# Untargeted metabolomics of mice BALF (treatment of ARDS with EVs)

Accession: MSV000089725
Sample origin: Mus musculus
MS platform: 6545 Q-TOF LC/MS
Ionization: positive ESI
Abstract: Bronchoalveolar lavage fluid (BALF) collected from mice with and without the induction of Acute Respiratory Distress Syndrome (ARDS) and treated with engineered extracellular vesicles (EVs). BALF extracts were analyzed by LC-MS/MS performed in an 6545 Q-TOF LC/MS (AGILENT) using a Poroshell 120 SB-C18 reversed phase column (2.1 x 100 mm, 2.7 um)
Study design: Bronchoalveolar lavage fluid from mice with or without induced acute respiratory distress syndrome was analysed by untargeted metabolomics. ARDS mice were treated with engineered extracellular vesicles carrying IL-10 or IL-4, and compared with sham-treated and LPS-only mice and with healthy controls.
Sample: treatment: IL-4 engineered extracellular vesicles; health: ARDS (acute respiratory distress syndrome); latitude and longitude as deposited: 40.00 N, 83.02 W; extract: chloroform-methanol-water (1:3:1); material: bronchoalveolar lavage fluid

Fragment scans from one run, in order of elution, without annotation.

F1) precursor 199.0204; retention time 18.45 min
- pico 59.030 intens. 10
- pico 74.932 intens. 17
- pico 84.959 intens. 100
- pico 95.010 intens. 21
- pico 105.007 intens. 16
- pico 113.977 intens. 16
- pico 116.931 intens. 6
- pico 120.949 intens. 8
- pico 120.987 intens. 4
- pico 122.969 intens. 16
- pico 124.940 intens. 16
- pico 130.957 intens. 9
- pico 134.960 intens. 21
- pico 135.023 intens. 10
- pico 136.919 intens. 6
- pico 136.984 intens. 12
- pico 137.001 intens. 5
- pico 137.037 intens. 14
- pico 138.969 intens. 13
- pico 140.952 intens. 9
- pico 147.037 intens. 6
- pico 148.998 intens. 4
- pico 150.911 intens. 15
- pico 150.965 intens. 39
- pico 150.999 intens. 11
- pico 152.900 intens. 8
- pico 154.950 intens. 17
- pico 155.896 intens. 4
- pico 166.944 intens. 43
- pico 166.958 intens. 51
- pico 166.996 intens. 14
- pico 168.928 intens. 12
- pico 168.981 intens. 17
- pico 170.963 intens. 10
- pico 180.974 intens. 8
- pico 181.013 intens. 34

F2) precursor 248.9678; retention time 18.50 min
- pico 51.940 intens. 11
- pico 84.959 intens. 58
- pico 85.091 intens. 3
- pico 98.975 intens. 29
- pico 114.081 intens. 19
- pico 114.964 intens. 24
- pico 124.075 intens. 13
- pico 126.944 intens. 7
- pico 140.918 intens. 14
- pico 152.899 intens. 17
- pico 153.909 intens. 15
- pico 154.952 intens. 6
- pico 157.886 intens. 15
- pico 166.964 intens. 14
- pico 170.936 intens. 27
- pico 172.935 intens. 31
- pico 173.869 intens. 7
- pico 184.888 intens. 15
- pico 198.932 intens. 77
- pico 198.963 intens. 29
- pico 201.024 intens. 17
- pico 201.984 intens. 11
- pico 202.929 intens. 24
- pico 203.033 intens. 23
- pico 204.138 intens. 100
- pico 204.922 intens. 39
- pico 204.959 intens. 18
- pico 204.984 intens. 3
- pico 212.905 intens. 5
- pico 212.947 intens. 50
- pico 212.996 intens. 8
- pico 213.042 intens. 4
- pico 216.940 intens. 7
- pico 216.961 intens. 16
- pico 218.107 intens. 13
- pico 244.981 intens. 8

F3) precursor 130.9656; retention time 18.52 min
- pico 84.938 intens. 6
- pico 84.960 intens. 100
- pico 86.973 intens. 12
- pico 98.935 intens. 6
- pico 98.984 intens. 3
- pico 102.996 intens. 11
- pico 130.965 intens. 42

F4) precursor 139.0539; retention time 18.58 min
- pico 74.933 intens. 12
- pico 88.951 intens. 4
- pico 94.953 intens. 3
- pico 102.967 intens. 2
- pico 106.958 intens. 100
- pico 106.998 intens. 13
- pico 107.029 intens. 91
- pico 107.077 intens. 3
- pico 107.138 intens. 4
- pico 107.949 intens. 14
- pico 114.969 intens. 7
- pico 120.979 intens. 4
- pico 121.006 intens. 33
- pico 121.042 intens. 38
- pico 124.966 intens. 6
- pico 125.037 intens. 3
- pico 139.055 intens. 90

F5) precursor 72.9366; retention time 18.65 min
- pico 55.054 intens. 45
- pico 55.115 intens. 6
- pico 55.934 intens. 8
- pico 56.646 intens. 9
- pico 56.966 intens. 26
- pico 59.930 intens. 2
- pico 72.937 intens. 100

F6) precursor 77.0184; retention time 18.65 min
- pico 59.030 intens. 75
- pico 75.003 intens. 100
- pico 77.018 intens. 60

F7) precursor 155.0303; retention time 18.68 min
- pico 55.934 intens. 2
- pico 62.981 intens. 4
- pico 64.997 intens. 11
- pico 75.001 intens. 11
- pico 76.928 intens. 4
- pico 76.998 intens. 10
- pico 84.960 intens. 10
- pico 90.902 intens. 6
- pico 90.979 intens. 4
- pico 92.994 intens. 21
- pico 93.017 intens. 4
- pico 95.009 intens. 100
- pico 95.962 intens. 2
- pico 102.998 intens. 4
- pico 106.955 intens. 13
- pico 106.998 intens. 9
- pico 108.977 intens. 3
- pico 110.966 intens. 3
- pico 118.941 intens. 7
- pico 122.929 intens. 6
- pico 122.948 intens. 3
- pico 123.002 intens. 9
- pico 124.964 intens. 12
- pico 129.965 intens. 4
- pico 136.928 intens. 2
- pico 137.029 intens. 7

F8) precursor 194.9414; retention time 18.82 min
- pico 55.981 intens. 4
- pico 56.963 intens. 7
- pico 60.987 intens. 5
- pico 67.935 intens. 6
- pico 68.984 intens. 3
- pico 84.960 intens. 100
- pico 88.994 intens. 4
- pico 98.987 intens. 8
- pico 100.945 intens. 4
- pico 114.996 intens. 2
- pico 116.988 intens. 9
- pico 118.948 intens. 8
- pico 119.009 intens. 4
- pico 122.968 intens. 11
- pico 130.946 intens. 4
- pico 134.924 intens. 5
- pico 135.904 intens. 4
- pico 138.936 intens. 10
- pico 142.946 intens. 3
- pico 144.905 intens. 7
- pico 144.945 intens. 4
- pico 147.020 intens. 17
- pico 148.958 intens. 5
- pico 150.958 intens. 3
- pico 161.921 intens. 6
- pico 162.934 intens. 2
- pico 181.889 intens. 5

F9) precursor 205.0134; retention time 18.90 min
- pico 84.959 intens. 3
- pico 124.961 intens. 3
- pico 125.037 intens. 2
- pico 142.919 intens. 4
- pico 142.985 intens. 3
- pico 144.984 intens. 6
- pico 158.902 intens. 3
- pico 160.964 intens. 3
- pico 172.988 intens. 46
- pico 176.892 intens. 2
- pico 187.001 intens. 100
- pico 188.913 intens. 2
- pico 205.013 intens. 58

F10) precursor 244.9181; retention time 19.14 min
- pico 120.145 intens. 4
- pico 138.898 intens. 28
- pico 185.041 intens. 30
- pico 194.930 intens. 4
- pico 199.032 intens. 2
- pico 208.879 intens. 6
- pico 212.884 intens. 5
- pico 212.920 intens. 7
- pico 212.974 intens. 2
- pico 224.915 intens. 3
- pico 226.908 intens. 21
- pico 226.942 intens. 13
- pico 226.966 intens. 2
- pico 229.256 intens. 4
- pico 244.918 intens. 100

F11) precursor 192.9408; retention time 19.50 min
- pico 84.960 intens. 13
- pico 100.024 intens. 1
- pico 114.985 intens. 4
- pico 128.965 intens. 3
- pico 146.025 intens. 4
- pico 146.936 intens. 20
- pico 146.977 intens. 17
- pico 160.958 intens. 6
- pico 173.919 intens. 2
- pico 174.888 intens. 4
- pico 174.975 intens. 5
- pico 174.989 intens. 5
- pico 183.921 intens. 8
- pico 192.941 intens. 100

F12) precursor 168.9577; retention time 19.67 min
- pico 84.960 intens. 21
- pico 108.984 intens. 3
- pico 109.056 intens. 3
- pico 119.008 intens. 5
- pico 122.927 intens. 12
- pico 122.998 intens. 5
- pico 132.902 intens. 8
- pico 133.022 intens. 4
- pico 135.930 intens. 6
- pico 136.933 intens. 79
- pico 137.019 intens. 5
- pico 138.983 intens. 2
- pico 141.002 intens. 22
- pico 150.905 intens. 12
- pico 150.950 intens. 14
- pico 151.036 intens. 57
- pico 160.912 intens. 11
- pico 162.952 intens. 2
- pico 168.955 intens. 100
